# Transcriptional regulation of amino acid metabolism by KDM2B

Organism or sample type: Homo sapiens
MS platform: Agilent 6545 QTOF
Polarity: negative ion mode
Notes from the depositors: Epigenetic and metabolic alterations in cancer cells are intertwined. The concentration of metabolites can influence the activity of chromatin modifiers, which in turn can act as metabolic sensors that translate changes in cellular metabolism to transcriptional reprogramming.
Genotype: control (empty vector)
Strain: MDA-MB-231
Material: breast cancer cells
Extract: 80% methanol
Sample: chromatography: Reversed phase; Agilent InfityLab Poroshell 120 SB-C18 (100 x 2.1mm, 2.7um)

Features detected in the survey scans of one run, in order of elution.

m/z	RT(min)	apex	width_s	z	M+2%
846.3747	8.08	1.9e5	4	2	-
188.9970	8.08	5.3e4	16	-	-
366.1490	8.09	7.5e4	4	1	-
168.8352	8.10	3.9e4	26	-	-
691.7108	8.10	3.8e4	5	2	-
878.4496	8.10	3.7e4	4	2	-
179.0342	8.13	5.9e4	35	-	-
236.0928	8.14	9.2e4	3	-	-
206.0817	8.14	7.6e4	4	-	-
525.1660	8.14	6.6e4	4	1	-
597.3323	8.17	9.6e4	5	2	-
247.1184	8.17	1.7e5	10	-	-
138.0183	8.18	3.6e5	7	1	-
473.2264	8.18	1.8e5	4	1	-
479.1971	8.18	4.7e4	4	1	-
805.8351	8.19	6.1e4	4	2	-
210.9991	8.20	8.2e4	202	-	-
189.0180	8.20	6.3e4	8	-	-
340.2247	8.20	4.3e4	4	1	-
257.0054	8.21	5.7e4	48	-	-
126.9999	8.21	4.1e4	51	-	-
527.2154	8.22	2.1e5	4	1	5
449.2408	8.24	2.3e5	4	1	4
223.0192	8.24	1.1e5	100	-	-
202.0376	8.25	7.2e4	34	-	-
335.1617	8.25	5.7e4	5	1	-
301.1293	8.25	4.0e4	151	-	-
158.9775	8.26	1.2e5	19	-	-
199.0970	8.26	1.1e5	20	-	-
230.1028	8.28	6.8e4	10	-	-
346.1813	8.28	6.8e4	4	-	-
521.2103	8.28	6.3e4	4	1	-
165.0374	8.28	3.8e4	6	-	-
164.0343	8.30	5.9e4	4	-	-
311.1401	8.31	2.7e5	4	1	-
809.3988	8.31	3.5e4	3	1	-
362.2090	8.32	1.4e5	4	1	-
569.2812	8.32	1.3e5	5	2	-
316.1663	8.32	4.5e4	4	-	-
130.9913	8.32	9.3e4	44	-	-
